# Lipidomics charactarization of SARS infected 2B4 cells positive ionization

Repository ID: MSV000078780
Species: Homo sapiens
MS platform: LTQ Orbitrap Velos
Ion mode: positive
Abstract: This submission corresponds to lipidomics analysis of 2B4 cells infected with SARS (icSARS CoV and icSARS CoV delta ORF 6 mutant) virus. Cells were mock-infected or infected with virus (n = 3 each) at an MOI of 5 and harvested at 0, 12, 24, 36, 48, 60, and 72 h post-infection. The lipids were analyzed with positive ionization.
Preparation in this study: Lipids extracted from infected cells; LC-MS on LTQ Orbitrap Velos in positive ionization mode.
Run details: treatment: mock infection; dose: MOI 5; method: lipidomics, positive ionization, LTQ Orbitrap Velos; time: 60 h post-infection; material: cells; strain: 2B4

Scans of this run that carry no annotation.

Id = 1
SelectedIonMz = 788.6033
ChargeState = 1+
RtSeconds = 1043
Product m/z,rel. int.
173.0524,7
183.9860,37
231.0887,8
289.0957,5
603.5194,100
770.4989,7
771.5549,41
$$$$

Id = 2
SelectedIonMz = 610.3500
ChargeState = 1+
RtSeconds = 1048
Product m/z,rel. int.
121.0638,23
133.0847,4
147.0792,8
151.0143,28
152.0177,6
153.0113,100
165.0895,24
197.0372,6
209.1155,7
247.2035,21
291.2294,28
$$$$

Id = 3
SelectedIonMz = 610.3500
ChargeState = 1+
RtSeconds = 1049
Product m/z,rel. int.
150.9361,9
152.9676,22
165.0219,11
209.0327,10
283.0365,9
285.0168,28
291.1888,32
292.1834,8
335.2007,13
465.1709,12
466.1847,30
467.1455,100
592.3054,21
593.3157,50
$$$$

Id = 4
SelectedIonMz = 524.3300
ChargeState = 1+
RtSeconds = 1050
Product m/z,rel. int.
184.0090,100
184.9823,8
505.3287,25
506.3084,12
$$$$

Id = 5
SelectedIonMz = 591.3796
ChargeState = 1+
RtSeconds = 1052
Product m/z,rel. int.
239.0985,19
252.1116,10
296.1457,52
334.1304,16
383.2569,19
427.2691,53
440.2825,100
443.2423,11
457.2588,17
485.3346,30
500.3403,16
515.3189,53
528.3403,26
574.3761,57
$$$$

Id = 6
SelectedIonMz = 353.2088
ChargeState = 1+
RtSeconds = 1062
Product m/z,rel. int.
227.0982,7
241.0348,11
269.1088,12
279.1454,4
283.1109,12
297.1130,100
315.1924,15
317.2306,5
325.1988,8
335.2403,45
336.2747,21
$$$$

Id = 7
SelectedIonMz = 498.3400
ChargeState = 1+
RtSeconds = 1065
Product m/z,rel. int.
104.0777,7
184.0073,29
185.0120,12
186.0171,6
478.3683,5
479.3340,67
480.3092,100
480.9301,5
$$$$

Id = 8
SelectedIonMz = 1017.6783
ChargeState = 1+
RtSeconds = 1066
Product m/z,rel. int.
478.3224,16
496.3370,100
504.3528,9
510.3493,8
522.3264,100
536.4681,5
625.4548,41
679.4083,7
$$$$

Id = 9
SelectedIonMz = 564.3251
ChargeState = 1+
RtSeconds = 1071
Product m/z,rel. int.
150.9577,12
209.0508,8
283.0435,10
291.1784,5
335.2061,5
421.1389,100
547.2730,24
$$$$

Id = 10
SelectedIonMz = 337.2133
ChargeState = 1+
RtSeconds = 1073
Product m/z,rel. int.
107.0554,4
201.0834,17
281.1226,100
301.2134,9
302.2500,5
309.1963,7
319.2534,26
320.2543,12
$$$$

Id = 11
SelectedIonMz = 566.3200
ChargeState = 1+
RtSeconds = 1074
Product m/z,rel. int.
121.0639,27
147.0793,5
151.0145,13
153.0115,100
165.0897,24
197.0374,4
209.1156,10
247.2038,17
291.2297,17
$$$$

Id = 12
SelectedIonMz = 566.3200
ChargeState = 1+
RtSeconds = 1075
Product m/z,rel. int.
152.9523,11
209.0546,7
285.0429,9
291.1963,5
335.2427,5
422.2282,8
423.1624,100
549.3305,28
$$$$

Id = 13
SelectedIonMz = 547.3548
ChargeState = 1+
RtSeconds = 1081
Product m/z,rel. int.
339.2393,10
352.2561,9
366.2616,11
378.2150,25
383.2470,28
396.2963,42
399.2401,12
413.2533,16
424.2930,17
427.2646,10
441.3403,73
471.3204,100
484.3248,30
530.3708,45
$$$$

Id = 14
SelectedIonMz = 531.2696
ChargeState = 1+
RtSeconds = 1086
Product m/z,rel. int.
119.0575,11
133.0608,10
235.1617,20
243.0989,9
307.1182,21
373.1995,16
387.2418,35
389.3452,100
390.3016,61
397.2109,15
411.2024,28
512.3802,12
513.3830,55
514.4043,17
$$$$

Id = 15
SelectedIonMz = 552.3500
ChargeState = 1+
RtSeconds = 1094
Product m/z,rel. int.
163.9280,5
184.0096,59
185.0097,27
186.0102,16
411.2815,7
429.2841,5
509.2675,100
534.2643,8
$$$$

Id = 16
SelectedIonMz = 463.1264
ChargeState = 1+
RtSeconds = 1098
Product m/z,rel. int.
196.9446,29
381.2410,15
389.1711,100
393.3025,10
407.1683,51
417.3552,34
420.2235,27
427.2366,29
431.2758,33
435.3222,24
444.3201,12
445.2967,67
446.1584,19
454.5149,12
$$$$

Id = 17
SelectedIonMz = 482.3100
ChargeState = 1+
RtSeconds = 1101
Product m/z,rel. int.
283.1536,8
339.2915,19
340.2970,16
341.2702,100
426.2693,7
464.2719,20
465.3788,31
$$$$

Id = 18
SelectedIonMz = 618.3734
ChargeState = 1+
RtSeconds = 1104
Product m/z,rel. int.
291.2478,13
364.2966,9
461.2832,10
529.3113,9
531.3589,39
573.4972,19
574.4164,11
575.4201,13
582.3457,10
583.3328,13
588.3714,12
599.7766,12
600.4495,43
601.3801,100
$$$$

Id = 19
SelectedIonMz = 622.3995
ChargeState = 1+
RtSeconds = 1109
Product m/z,rel. int.
150.9192,7
184.0344,100
283.0585,12
305.2379,9
349.2525,5
465.1815,45
604.3363,8
605.3549,18
$$$$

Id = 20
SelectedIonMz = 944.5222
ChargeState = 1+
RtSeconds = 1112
Product m/z,rel. int.
292.2950,11
549.4348,53
684.5577,31
703.4294,56
793.4454,37
808.5865,17
833.3912,63
843.4167,18
883.4657,11
884.5066,11
906.9250,52
909.4138,26
926.3596,56
927.5851,100
$$$$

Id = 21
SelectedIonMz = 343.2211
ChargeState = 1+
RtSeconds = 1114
Product m/z,rel. int.
231.1559,6
233.0661,5
259.2196,7
269.1143,6
283.2292,6
285.1656,6
286.1155,9
287.1507,39
297.1671,11
301.2246,7
307.2202,22
315.2252,77
325.2146,100
326.7082,20
$$$$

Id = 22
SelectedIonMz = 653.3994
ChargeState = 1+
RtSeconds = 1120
Product m/z,rel. int.
184.0811,31
185.1057,14
259.1375,21
335.1317,22
341.3053,16
391.1599,40
530.4980,21
541.3562,16
597.3760,70
634.6318,21
635.4697,100
636.4926,68
637.3625,28
644.9019,15
$$$$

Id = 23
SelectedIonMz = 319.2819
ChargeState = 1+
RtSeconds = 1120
Product m/z,rel. int.
89.0456,14
106.0477,6
107.0702,7
109.0743,7
133.0325,21
151.0314,100
221.1289,10
235.1498,5
249.1291,26
257.1980,22
263.2182,14
273.1928,6
291.2079,7
301.1990,98
$$$$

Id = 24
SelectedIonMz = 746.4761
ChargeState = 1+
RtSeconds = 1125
Product m/z,rel. int.
184.0308,43
561.3269,7
599.3439,50
605.5579,57
616.7123,7
617.3541,100
655.3964,57
673.3517,45
703.4807,4
711.4762,61
728.3135,13
729.4318,25
730.1012,4
$$$$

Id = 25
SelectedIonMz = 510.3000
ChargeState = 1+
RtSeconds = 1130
Product m/z,rel. int.
104.1062,20
184.0719,100
185.0755,7
247.0943,6
369.2873,9
$$$$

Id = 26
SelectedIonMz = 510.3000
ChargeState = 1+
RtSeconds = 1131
Product m/z,rel. int.
184.0161,27
367.2572,24
368.2644,20
369.2684,100
492.3430,48
493.3243,8
$$$$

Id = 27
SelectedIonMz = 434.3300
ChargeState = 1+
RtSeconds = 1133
Product m/z,rel. int.
124.9991,7
184.0722,7
263.1598,5
333.2375,91
334.2405,17
363.2480,16
403.3151,8
415.3151,7
434.3306,100
$$$$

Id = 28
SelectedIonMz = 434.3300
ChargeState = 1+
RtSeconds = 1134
Product m/z,rel. int.
333.2247,100
334.2358,49
363.2394,68
364.2532,33
403.3182,11
404.2993,12
415.3248,15
416.3162,17
434.3314,66
$$$$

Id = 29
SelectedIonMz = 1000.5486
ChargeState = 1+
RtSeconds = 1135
Product m/z,rel. int.
265.2279,5
327.2366,4
457.2732,4
475.2284,20
549.2990,100
569.3071,17
741.3953,53
759.4512,68
793.4213,18
833.4849,58
964.4249,5
965.4982,29
982.5615,8
983.5694,6
$$$$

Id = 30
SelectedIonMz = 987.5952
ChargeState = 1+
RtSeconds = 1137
Product m/z,rel. int.
339.3184,25
367.2436,44
462.3665,18
480.3033,100
508.2677,87
609.4101,7
703.4959,6
727.7247,9
893.4772,4
902.5334,7
969.6526,21
$$$$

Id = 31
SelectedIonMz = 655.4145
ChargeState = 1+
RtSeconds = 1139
Product m/z,rel. int.
259.1111,13
581.3475,8
599.3040,22
637.4190,100
638.0880,9
$$$$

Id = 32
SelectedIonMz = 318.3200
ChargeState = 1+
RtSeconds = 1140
Product m/z,rel. int.
106.0855,100
107.0888,35
108.0895,8
$$$$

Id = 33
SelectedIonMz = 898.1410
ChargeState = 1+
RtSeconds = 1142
Product m/z,rel. int.
339.9728,11
524.0962,100
542.1025,8
881.0941,10
$$$$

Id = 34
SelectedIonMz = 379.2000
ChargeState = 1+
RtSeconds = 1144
Product m/z,rel. int.
195.1170,4
219.1233,5
323.1535,100
333.2496,5
343.2439,33
344.2372,6
346.2142,7
347.2033,31
351.2166,15
361.2763,41
362.2680,5
$$$$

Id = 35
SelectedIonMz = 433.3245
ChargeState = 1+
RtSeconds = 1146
Product m/z,rel. int.
333.2170,100
363.2271,61
377.1306,10
401.1822,5
403.3041,31
415.2903,47
416.2061,5
433.3190,53
$$$$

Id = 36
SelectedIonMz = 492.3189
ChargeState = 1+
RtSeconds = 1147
Product m/z,rel. int.
221.1245,7
222.1076,7
418.2328,9
421.3228,4
435.2560,7
436.2115,53
448.3913,5
455.3811,5
456.3207,14
474.2801,33
475.2942,100
483.1829,6
483.9457,4
492.3233,21
$$$$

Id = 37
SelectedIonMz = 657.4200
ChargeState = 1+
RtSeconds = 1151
Product m/z,rel. int.
298.3047,7
299.2834,11
341.3400,13
597.2629,11
597.9733,9
599.2908,19
601.3856,14
611.4975,20
621.4150,8
622.5081,9
627.5168,23
639.2418,100
640.2816,62
641.2954,7
$$$$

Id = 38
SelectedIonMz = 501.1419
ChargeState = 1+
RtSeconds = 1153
Product m/z,rel. int.
339.8832,5
349.2230,7
431.3248,100
445.2246,7
465.3283,5
482.3792,5
483.5460,29
484.1902,95
$$$$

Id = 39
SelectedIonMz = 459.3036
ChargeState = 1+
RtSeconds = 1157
Product m/z,rel. int.
264.1424,8
290.0758,32
311.1632,28
325.1858,36
339.2100,22
353.2055,13
366.2341,33
367.2378,6
383.2583,100
396.2624,69
403.2033,77
413.3013,11
441.2888,27
442.3242,98
$$$$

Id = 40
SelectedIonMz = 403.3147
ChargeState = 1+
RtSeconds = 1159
Product m/z,rel. int.
251.1100,29
303.1867,8
315.2042,44
333.2023,100
343.1924,6
347.1591,10
385.2362,13
$$$$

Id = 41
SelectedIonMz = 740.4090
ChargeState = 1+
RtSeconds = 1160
Product m/z,rel. int.
173.0784,6
283.0473,6
291.1694,6
475.2542,21
573.3663,13
599.5331,11
617.5419,5
642.6060,5
681.5504,5
704.5955,15
705.4205,100
722.3689,13
723.3909,47
$$$$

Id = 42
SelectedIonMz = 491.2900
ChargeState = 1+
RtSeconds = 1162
Product m/z,rel. int.
183.0604,8
193.1288,13
221.1321,30
239.1203,21
417.2177,24
421.3054,4
435.2068,100
435.8818,5
447.2993,12
455.2892,18
473.2629,62
$$$$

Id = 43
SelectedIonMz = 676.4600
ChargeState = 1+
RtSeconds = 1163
Product m/z,rel. int.
184.0089,34
545.2786,9
546.2845,47
547.3013,56
563.2653,5
564.2777,16
585.4136,13
601.4711,5
602.4502,48
603.3783,100
641.4410,29
658.2325,10
659.3626,96
$$$$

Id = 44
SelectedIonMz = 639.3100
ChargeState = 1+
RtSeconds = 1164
Product m/z,rel. int.
219.1725,67
337.0213,7
393.0830,9
394.0864,14
395.0886,9
470.1172,6
525.1760,9
526.1798,39
527.1824,48
527.2965,13
582.2421,52
583.2449,100
583.3578,21
639.3087,8
$$$$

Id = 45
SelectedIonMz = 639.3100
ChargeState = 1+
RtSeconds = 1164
Product m/z,rel. int.
581.5526,19
582.3182,100
583.2255,46
$$$$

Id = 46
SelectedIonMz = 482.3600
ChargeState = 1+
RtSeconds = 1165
Product m/z,rel. int.
104.0665,100
464.3107,8
465.3587,10
$$$$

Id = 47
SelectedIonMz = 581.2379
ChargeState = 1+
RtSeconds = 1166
Product m/z,rel. int.
147.1164,5
239.0446,9
337.0214,42
393.0835,48
469.1145,29
525.1769,100
581.2384,79
$$$$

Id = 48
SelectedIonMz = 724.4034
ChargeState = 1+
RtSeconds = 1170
Product m/z,rel. int.
184.0484,5
361.2479,27
364.2311,100
583.5078,8
626.3911,6
637.2971,14
665.4830,5
668.4521,18
681.5564,7
688.4301,9
690.4592,6
694.4553,5
706.4762,56
707.5506,33
$$$$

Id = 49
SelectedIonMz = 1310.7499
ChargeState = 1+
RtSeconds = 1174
Product m/z,rel. int.
496.4746,3
828.7120,2
856.1913,3
925.6296,3
962.2885,2
969.1836,2
1015.6257,2
1068.6777,2
1120.5337,2
1177.9399,2
1264.7638,4
1266.8846,2
1292.8002,4
1310.7617,100
$$$$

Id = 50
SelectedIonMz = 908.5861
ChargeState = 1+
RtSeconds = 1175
Product m/z,rel. int.
272.2869,14
648.6733,32
723.5010,16
747.3507,17
767.2197,13
778.6237,12
835.5419,13
848.7709,16
862.6043,12
870.8362,12
872.4899,27
873.4617,27
890.6512,100
891.6540,62
$$$$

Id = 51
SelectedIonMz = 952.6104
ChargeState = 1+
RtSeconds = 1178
Product m/z,rel. int.
315.0435,19
519.5106,16
617.5003,18
660.5070,15
690.5564,16
728.6686,17
747.3101,16
811.5784,20
896.5952,24
906.3192,17
909.6914,18
934.5882,67
935.6497,100
937.2035,15
$$$$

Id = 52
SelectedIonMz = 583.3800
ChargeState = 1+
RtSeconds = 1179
Product m/z,rel. int.
163.1106,9
219.1726,100
337.0212,7
338.0246,10
339.0259,8
394.0869,9
395.0881,10
470.1172,5
471.1197,10
526.1804,7
527.1821,34
527.2970,10
$$$$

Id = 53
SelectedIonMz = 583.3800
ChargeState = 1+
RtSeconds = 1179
Product m/z,rel. int.
219.1481,100
526.2169,15
527.2458,92
$$$$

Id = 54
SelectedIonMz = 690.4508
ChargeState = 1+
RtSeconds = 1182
Product m/z,rel. int.
184.0021,6
505.2292,8
543.2938,9
561.2368,94
569.3356,5
599.3876,20
617.2722,100
631.4087,9
655.3705,7
672.2867,9
673.3675,19
681.4885,17
682.0927,6
$$$$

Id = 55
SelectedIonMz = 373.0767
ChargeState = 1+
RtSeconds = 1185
Product m/z,rel. int.
303.2139,20
317.1542,7
327.2098,100
355.2385,13
357.0627,7
$$$$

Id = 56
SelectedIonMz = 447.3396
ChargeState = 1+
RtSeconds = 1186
Product m/z,rel. int.
347.2475,29
348.2486,3
359.2373,67
360.2398,7
391.2127,6
401.1875,9
411.2650,5
417.3151,6
429.2880,54
430.3606,13
431.2080,4
447.3334,100
$$$$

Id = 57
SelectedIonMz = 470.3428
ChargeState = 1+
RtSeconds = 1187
Product m/z,rel. int.
270.2237,37
288.1736,6
413.1339,4
414.0740,21
415.2055,5
452.3205,86
453.2417,11
470.3456,100
$$$$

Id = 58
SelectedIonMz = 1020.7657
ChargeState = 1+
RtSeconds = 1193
Product m/z,rel. int.
231.0759,14
233.1825,6
289.0449,13
291.1909,6
347.2744,14
407.2905,6
463.2225,6
465.3489,6
483.3235,5
521.4055,5
639.4615,6
672.4484,4
1002.5561,16
1003.7033,100
$$$$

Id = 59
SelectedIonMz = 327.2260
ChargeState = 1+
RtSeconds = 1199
Product m/z,rel. int.
135.0591,8
174.9386,10
211.1481,8
245.1962,7
250.9150,38
253.2694,6
261.2278,6
271.1110,55
281.1924,18
283.1958,8
285.1834,16
291.1766,13
299.1873,17
309.1679,100
$$$$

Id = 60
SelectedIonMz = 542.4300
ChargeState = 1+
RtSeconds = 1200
Product m/z,rel. int.
195.0829,32
196.0759,24
197.0459,5
281.1195,53
282.1353,65
283.1350,20
358.2007,34
359.1901,62
360.1897,27
367.1451,5
523.5558,5
524.4528,8
525.3522,11
542.4263,100
$$$$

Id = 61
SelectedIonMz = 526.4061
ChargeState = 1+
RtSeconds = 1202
Product m/z,rel. int.
211.0431,6
267.1352,4
326.1648,8
341.2719,5
344.1747,100
345.1679,5
365.1687,4
385.2478,34
470.1471,20
471.1921,9
508.3201,34
509.3684,27
$$$$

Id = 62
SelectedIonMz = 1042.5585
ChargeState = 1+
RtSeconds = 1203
Product m/z,rel. int.
289.1275,20
493.2587,56
573.2983,16
777.3823,100
857.4441,29
909.4865,5
927.5146,7
1025.5676,10
$$$$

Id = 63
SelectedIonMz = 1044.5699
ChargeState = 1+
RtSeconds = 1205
Product m/z,rel. int.
289.2023,18
290.2408,9
493.2341,22
494.2540,35
495.2057,18
574.3282,10
777.4711,14
778.4760,32
779.4159,100
858.5366,11
859.4801,37
1026.5985,12
1027.5835,16
1044.5721,8
$$$$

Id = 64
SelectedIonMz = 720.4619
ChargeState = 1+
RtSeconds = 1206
Product m/z,rel. int.
183.9701,100
535.5401,20
543.2588,18
579.5786,13
599.4067,20
622.5795,10
637.4377,55
655.4420,68
660.6749,7
674.4857,9
684.4025,42
685.1859,16
702.4052,38
703.4794,19
$$$$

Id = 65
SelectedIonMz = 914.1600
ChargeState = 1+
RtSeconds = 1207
Product m/z,rel. int.
339.9789,11
342.0523,9
538.1042,80
539.1611,32
540.1046,100
540.7802,4
556.0825,7
558.1136,10
897.0058,26
$$$$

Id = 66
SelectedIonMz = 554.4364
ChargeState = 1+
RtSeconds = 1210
Product m/z,rel. int.
295.1460,61
354.2057,6
372.1983,100
413.2666,20
510.4122,5
536.3337,17
537.1161,18
$$$$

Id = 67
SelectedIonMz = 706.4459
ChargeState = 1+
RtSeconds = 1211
Product m/z,rel. int.
184.0235,100
185.1339,5
521.3210,14
559.3098,6
565.4446,7
577.2751,60
633.3470,5
646.5269,6
670.8287,7
671.5309,4
688.4749,36
689.4087,32
$$$$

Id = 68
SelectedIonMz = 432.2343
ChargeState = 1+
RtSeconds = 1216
Product m/z,rel. int.
270.2669,16
289.0916,67
320.8352,27
322.9167,20
331.1793,13
332.2045,8
349.2124,38
350.2339,12
361.2376,15
376.2495,15
403.3820,12
413.3245,12
414.2509,46
415.2320,100
$$$$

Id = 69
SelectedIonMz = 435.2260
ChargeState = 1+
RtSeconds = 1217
Product m/z,rel. int.
305.0633,4
323.0603,18
361.1290,26
379.1073,100
417.1814,14
$$$$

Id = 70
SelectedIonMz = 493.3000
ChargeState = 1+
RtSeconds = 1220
Product m/z,rel. int.
184.0452,42
324.2525,4
381.1608,5
436.2470,36
437.2432,100
475.3120,5
476.3008,5
$$$$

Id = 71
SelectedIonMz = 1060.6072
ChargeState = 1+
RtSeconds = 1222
Product m/z,rel. int.
251.0798,8
265.1317,8
535.2844,22
549.3177,25
777.4777,6
819.4138,99
833.5037,100
1043.5627,33
$$$$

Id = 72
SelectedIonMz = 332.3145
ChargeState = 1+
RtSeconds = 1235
Product m/z,rel. int.
122.0348,100
240.2397,26
270.1932,11
271.3041,6
276.1556,4
284.2489,83
288.2498,5
296.2332,6
313.2642,8
314.2656,81
315.3135,8
$$$$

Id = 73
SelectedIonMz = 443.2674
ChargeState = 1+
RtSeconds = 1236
Product m/z,rel. int.
288.2641,10
289.2335,3
386.2408,3
387.1984,68
388.1866,7
425.2939,17
426.3256,4
443.2625,100
$$$$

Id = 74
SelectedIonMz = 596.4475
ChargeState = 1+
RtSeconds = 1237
Product m/z,rel. int.
237.0784,5
281.0916,19
337.1664,100
338.1583,4
414.2241,21
578.3373,8
$$$$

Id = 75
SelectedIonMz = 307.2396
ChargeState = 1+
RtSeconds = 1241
Product m/z,rel. int.
145.0264,15
195.0721,12
201.1129,48
251.0595,100
289.2074,7
290.2147,4
$$$$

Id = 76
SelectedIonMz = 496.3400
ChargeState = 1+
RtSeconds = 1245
Product m/z,rel. int.
184.0453,16
441.2206,6
478.3497,52
479.4081,100
$$$$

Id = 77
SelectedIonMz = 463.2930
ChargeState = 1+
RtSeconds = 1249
Product m/z,rel. int.
351.1530,4
389.2068,63
407.2083,100
445.2598,54
$$$$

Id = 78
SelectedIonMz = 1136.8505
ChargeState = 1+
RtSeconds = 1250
Product m/z,rel. int.
231.2107,10
289.1236,14
291.0864,7
347.1431,10
349.2490,14
405.2036,6
407.3483,12
523.3978,7
871.6829,7
889.7012,7
1018.5374,8
1118.2279,6
1119.1548,13
1119.8457,100
$$$$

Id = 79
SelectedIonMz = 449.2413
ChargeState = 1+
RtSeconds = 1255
Product m/z,rel. int.
392.4410,5
393.1635,100
394.1797,6
403.1660,19
413.3187,22
431.3029,22
432.3352,5
$$$$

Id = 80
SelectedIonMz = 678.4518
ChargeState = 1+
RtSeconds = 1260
Product m/z,rel. int.
177.0296,100
184.0231,19
618.4495,4
661.4431,26
$$$$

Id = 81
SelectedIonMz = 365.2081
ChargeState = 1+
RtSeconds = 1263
Product m/z,rel. int.
253.0889,8
281.1589,4
295.1780,4
299.2263,5
307.0971,6
308.0661,17
309.1053,100
327.2668,4
329.2266,11
337.1851,10
347.2173,51
348.2768,8
$$$$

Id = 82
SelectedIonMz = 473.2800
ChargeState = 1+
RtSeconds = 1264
Product m/z,rel. int.
311.1099,40
323.1176,8
389.1903,100
389.8345,4
399.2008,11
417.2099,33
455.2708,31
$$$$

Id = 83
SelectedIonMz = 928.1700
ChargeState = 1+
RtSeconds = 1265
Product m/z,rel. int.
339.9456,9
342.0292,5
552.1398,83
553.1113,33
554.1156,100
570.2261,7
572.1697,10
911.0316,25
$$$$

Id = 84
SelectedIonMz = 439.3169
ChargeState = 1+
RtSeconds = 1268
Product m/z,rel. int.
233.1227,55
285.2820,15
327.1852,12
353.2507,24
365.2090,92
383.2264,94
384.2611,8
397.2260,44
401.3086,10
403.2989,14
411.3406,9
420.2974,31
421.2889,100
422.2970,13
$$$$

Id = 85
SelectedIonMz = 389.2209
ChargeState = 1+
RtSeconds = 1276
Product m/z,rel. int.
128.9839,20
137.0123,8
270.2114,11
298.3056,13
315.1556,57
329.1509,10
332.2730,53
333.1523,100
343.2496,13
353.2031,8
361.2557,7
370.2222,12
371.2028,66
372.1775,13
$$$$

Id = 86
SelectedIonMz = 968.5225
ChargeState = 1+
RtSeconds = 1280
Product m/z,rel. int.
289.2257,6
419.2666,7
475.2377,5
493.3162,10
573.3659,26
703.3695,100
705.5383,5
759.5644,6
817.5468,23
855.2335,5
857.4792,62
895.4845,5
950.4265,11
951.5403,85
$$$$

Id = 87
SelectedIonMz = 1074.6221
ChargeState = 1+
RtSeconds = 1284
Product m/z,rel. int.
265.3041,8
282.3003,5
498.4328,6
549.3585,28
551.4985,5
833.4760,100
834.2842,5
853.4769,7
1039.5709,6
1056.6116,13
1057.6403,11
$$$$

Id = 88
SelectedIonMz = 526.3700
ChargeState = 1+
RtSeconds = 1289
Product m/z,rel. int.
184.0197,22
185.0066,7
270.2287,6
271.2365,7
507.3780,100
508.3384,36
$$$$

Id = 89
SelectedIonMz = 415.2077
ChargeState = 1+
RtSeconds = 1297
Product m/z,rel. int.
119.0489,100
126.9851,8
133.0117,5
270.2432,5
277.0669,8
295.0804,28
397.2443,7
$$$$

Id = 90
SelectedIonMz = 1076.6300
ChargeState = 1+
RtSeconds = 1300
Product m/z,rel. int.
265.1637,7
549.3984,8
550.2938,15
551.3683,13
833.5354,4
834.4867,49
835.4838,100
836.2657,6
1059.5764,10
$$$$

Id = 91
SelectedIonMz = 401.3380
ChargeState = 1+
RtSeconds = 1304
Product m/z,rel. int.
221.1493,14
249.1438,9
255.2090,6
301.2118,5
327.2268,100
331.2211,6
363.2032,5
365.2007,5
373.3044,5
383.3275,6
$$$$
